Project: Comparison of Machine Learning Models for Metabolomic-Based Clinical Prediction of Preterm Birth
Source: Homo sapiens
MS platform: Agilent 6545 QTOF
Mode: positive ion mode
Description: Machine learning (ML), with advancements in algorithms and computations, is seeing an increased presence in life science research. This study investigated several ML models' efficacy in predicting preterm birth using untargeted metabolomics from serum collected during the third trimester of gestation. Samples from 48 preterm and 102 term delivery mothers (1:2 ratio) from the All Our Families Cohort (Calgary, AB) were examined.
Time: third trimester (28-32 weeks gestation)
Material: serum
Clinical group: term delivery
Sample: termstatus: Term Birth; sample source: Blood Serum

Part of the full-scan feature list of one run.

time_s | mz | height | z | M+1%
599 | 408.122 | 4.4e2 | - | -
599 | 253.143 | 4.3e2 | - | -
599 | 363.156 | 3.9e2 | - | -
599 | 370.258 | 1.4e3 | 1 | 22
599 | 209.117 | 6.5e2 | - | -
599 | 237.111 | 5.1e2 | - | -
599 | 333.225 | 4.3e2 | - | -
600 | 539.318 | 8.1e2 | - | -
600 | 629.396 | 5.4e2 | - | -
600 | 319.186 | 5.0e2 | - | -
600 | 351.213 | 4.7e2 | - | -
600 | 488.334 | 4.5e2 | - | -
600 | 491.313 | 4.0e2 | - | -
601 | 490.310 | 2.2e3 | 2 | 48
601 | 487.832 | 9.6e2 | - | -
602 | 476.274 | 1.2e3 | - | -
602 | 269.208 | 5.0e2 | - | -
603 | 327.192 | 1.2e3 | - | -
603 | 246.624 | 7.4e2 | - | -
603 | 607.885 | 5.1e2 | - | -
603 | 89.008 | 4.6e2 | - | -
604 | 679.459 | 1.8e3 | 1 | 37
604 | 429.142 | 4.9e2 | - | -
604 | 466.321 | 6.3e2 | - | -
604 | 261.182 | 5.1e2 | - | -
605 | 91.504 | 2.6e3 | - | -
605 | 202.591 | 5.1e2 | - | -
605 | 339.192 | 4.7e2 | - | -
605 | 468.297 | 2.1e3 | - | -
606 | 607.383 | 8.6e2 | - | -
606 | 465.820 | 9.3e2 | - | -
607 | 467.260 | 5.8e2 | - | -
607 | 468.799 | 1.2e3 | - | -
607 | 297.146 | 1.0e3 | 2 | 44
607 | 586.307 | 7.7e2 | - | -
608 | 515.312 | 1.1e3 | 2 | 58
608 | 580.290 | 8.3e2 | - | -
608 | 603.297 | 4.9e2 | - | -
608 | 104.107 | 1.9e3 | - | -
608 | 140.068 | 1.5e3 | - | -
608 | 295.644 | 7.2e2 | 2 | 61
608 | 365.192 | 4.6e2 | - | -
608 | 298.144 | 5.3e2 | - | -
609 | 576.278 | 4.2e2 | - | -
609 | 568.336 | 2.3e3 | 1 | 28
609 | 321.182 | 6.7e2 | - | -
609 | 582.893 | 4.9e2 | - | -
609 | 276.633 | 4.4e2 | - | -
609 | 267.172 | 1.9e3 | - | -
609 | 292.654 | 9.8e2 | 2 | 34
609 | 268.649 | 5.6e2 | - | -
609 | 329.207 | 4.8e2 | - | -
610 | 98.984 | 8.7e2 | - | -
610 | 312.229 | 5.3e2 | - | -
610 | 547.357 | 1.1e3 | - | -
610 | 443.806 | 8.2e2 | 2 | 48
611 | 446.284 | 2.0e3 | - | -
611 | 585.370 | 9.2e2 | 2 | 70
611 | 400.377 | 3.9e2 | - | -
612 | 635.432 | 1.5e3 | - | -
612 | 869.578 | 3.9e2 | - | -
613 | 371.095 | 5.6e2 | - | -
613 | 636.435 | 5.0e2 | - | -
613 | 140.952 | 4.5e2 | - | -
613 | 369.099 | 7.4e2 | - | -
613 | 560.879 | 6.2e2 | - | -
614 | 343.223 | 2.8e3 | 1 | 20
614 | 321.239 | 4.7e2 | - | -
614 | 250.178 | 4.2e2 | - | -
614 | 280.656 | 5.2e2 | - | -
615 | 522.354 | 1.7e3 | 1 | 31
615 | 319.223 | 1.6e3 | 1 | 27
615 | 563.357 | 1.5e3 | 2 | 53
615 | 446.786 | 8.8e2 | - | -
615 | 280.654 | 5.1e2 | - | -
616 | 544.336 | 6.6e2 | - | -
616 | 345.166 | 6.4e2 | - | -
617 | 287.197 | 5.1e2 | - | -
617 | 91.007 | 8.2e2 | - | -
618 | 424.271 | 1.8e3 | - | -
618 | 204.138 | 8.8e2 | - | -
618 | 347.255 | 3.9e2 | - | -
619 | 424.773 | 9.8e2 | - | -
619 | 541.846 | 9.2e2 | 2 | 39
619 | 421.793 | 5.9e2 | - | -
619 | 825.552 | 5.6e2 | 1 | 51
620 | 592.409 | 3.9e2 | - | -
620 | 293.208 | 3.9e2 | - | -
620 | 538.866 | 6.9e2 | 2 | 70
621 | 502.289 | 5.3e2 | - | -
621 | 480.307 | 1.5e3 | 1 | 27
621 | 259.631 | 3.9e2 | - | -
621 | 541.344 | 1.6e3 | - | -
622 | 591.406 | 1.1e3 | - | -
622 | 520.335 | 4.5e2 | - | -
622 | 198.601 | 8.2e2 | - | -
622 | 291.161 | 5.2e2 | - | -
622 | 438.296 | 4.4e2 | - | -
622 | 224.093 | 7.3e2 | - | -
622 | 157.575 | 5.9e2 | - | -
